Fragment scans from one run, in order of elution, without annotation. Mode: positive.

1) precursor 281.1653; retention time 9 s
121.0292 = 4, 122.0339 = 3, 123.0331 = 3, 149.0225 = 55, 150.0260 = 87,
151.0279 = 100, 205.0839 = 4, 206.0873 = 7, 207.0919 = 22, 281.1631 = 39

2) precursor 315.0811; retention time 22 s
80.9490 = 9, 112.8952 = 4, 114.8932 = 14, 135.0016 = 6, 150.9756 = 100,
196.8631 = 4, 198.8611 = 8, 232.9788 = 8, 256.8198 = 7, 315.0841 = 5

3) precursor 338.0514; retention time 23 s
80.9480 = 16, 82.9507 = 15, 98.9169 = 14, 112.8935 = 53, 114.8931 = 100,
116.8891 = 27, 156.0443 = 25, 158.0329 = 40, 167.0333 = 21, 174.0061 = 69,
174.0524 = 16, 182.0612 = 15, 187.9992 = 15, 220.0232 = 14, 220.0713 = 18,
220.9072 = 14, 221.0113 = 20, 222.9015 = 24, 225.1205 = 16, 226.0248 = 12,
226.0991 = 25, 226.1093 = 29, 240.8810 = 17, 254.8513 = 19, 255.8543 = 44,
255.9802 = 30, 256.0109 = 44, 256.0997 = 17, 256.8329 = 15, 256.8507 = 73,
262.9296 = 11, 278.0100 = 14, 278.9076 = 27, 278.9565 = 14, 280.0877 = 39,
280.0990 = 33

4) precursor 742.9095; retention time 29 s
136.9397 = 11, 218.9422 = 12, 234.9150 = 7, 300.9491 = 31, 307.0224 = 7,
316.9198 = 21, 316.9320 = 9, 357.1401 = 25, 398.9166 = 8, 398.9387 = 8,
409.1633 = 6, 414.9032 = 8, 425.1375 = 100, 426.1411 = 6, 427.1493 = 9,
453.1803 = 11, 464.9490 = 18, 465.0184 = 9, 480.9326 = 29, 496.9127 = 14,
546.9708 = 11, 562.8636 = 7, 562.9291 = 20, 562.9730 = 11, 584.8701 = 12,
584.9077 = 7, 644.9233 = 11, 644.9485 = 18, 660.9096 = 12, 681.1241 = 7,
682.8483 = 13, 682.9091 = 26, 683.1559 = 39, 707.1483 = 5, 713.2830 = 5,
742.9120 = 95

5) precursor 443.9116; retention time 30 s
259.9462 = 4, 262.9827 = 6, 293.9928 = 3, 324.1617 = 3, 345.9992 = 5,
355.2729 = 4, 359.2170 = 3, 361.9536 = 11, 361.9708 = 20, 362.0891 = 4,
362.1240 = 4, 383.9741 = 100, 405.9597 = 8, 407.9557 = 5, 409.1903 = 4,
409.2209 = 4, 427.1449 = 5, 427.3112 = 6, 443.9128 = 99

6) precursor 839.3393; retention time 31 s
425.1357 = 52, 453.1666 = 100, 839.3403 = 14

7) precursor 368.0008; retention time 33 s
88.1137 = 3, 89.1171 = 1, 101.0584 = 1, 121.0721 = 1, 164.9585 = 5,
189.0541 = 1, 195.1278 = 1, 197.0840 = 2, 205.9841 = 1, 218.0130 = 1,
219.9987 = 1, 234.0180 = 2, 236.0316 = 5, 263.9919 = 2, 278.0070 = 17,
285.9754 = 1, 286.0556 = 1, 287.2010 = 1, 305.2209 = 1, 307.9886 = 1,
308.1230 = 2, 315.2014 = 1, 315.2319 = 2, 321.9982 = 8, 324.0121 = 3,
327.0855 = 2, 333.1555 = 2, 333.1767 = 3, 333.2069 = 3, 333.2445 = 2,
350.2699 = 1, 351.1742 = 4, 351.2141 = 2, 351.2394 = 1, 351.2567 = 2,
368.0030 = 100

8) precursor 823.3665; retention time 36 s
409.1612 = 30, 437.1941 = 100, 453.1678 = 3, 823.3625 = 42

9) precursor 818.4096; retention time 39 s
119.0852 = 9, 281.1370 = 5, 387.1835 = 28, 404.2081 = 14, 415.2112 = 100,
432.2373 = 58, 818.4133 = 42

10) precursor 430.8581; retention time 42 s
105.0697 = 4, 119.0871 = 10, 120.0916 = 5, 129.0546 = 3, 133.0650 = 100,
135.0803 = 4, 151.0758 = 6, 177.1286 = 4, 264.1288 = 4, 269.1942 = 6,
279.1247 = 24, 280.1232 = 4, 297.1346 = 83, 367.2998 = 11, 377.2900 = 11,
395.2969 = 37, 396.1839 = 4, 413.1914 = 4, 413.3038 = 26, 414.2025 = 18,
415.2144 = 19

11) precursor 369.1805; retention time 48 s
83.0503 = 8, 175.0140 = 4, 227.0462 = 7, 257.0574 = 12, 313.1206 = 100,
369.1818 = 83

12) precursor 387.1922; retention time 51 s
83.0505 = 5, 105.0702 = 3, 133.0653 = 3, 175.0137 = 22, 227.0441 = 3,
231.0794 = 3, 257.0579 = 3, 258.0619 = 4, 275.0675 = 7, 313.1182 = 14,
314.1243 = 51, 327.0805 = 3, 331.1313 = 54, 370.1857 = 79, 387.1950 = 100

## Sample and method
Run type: pooled QC
Method: QTOF positive mode
Dataset: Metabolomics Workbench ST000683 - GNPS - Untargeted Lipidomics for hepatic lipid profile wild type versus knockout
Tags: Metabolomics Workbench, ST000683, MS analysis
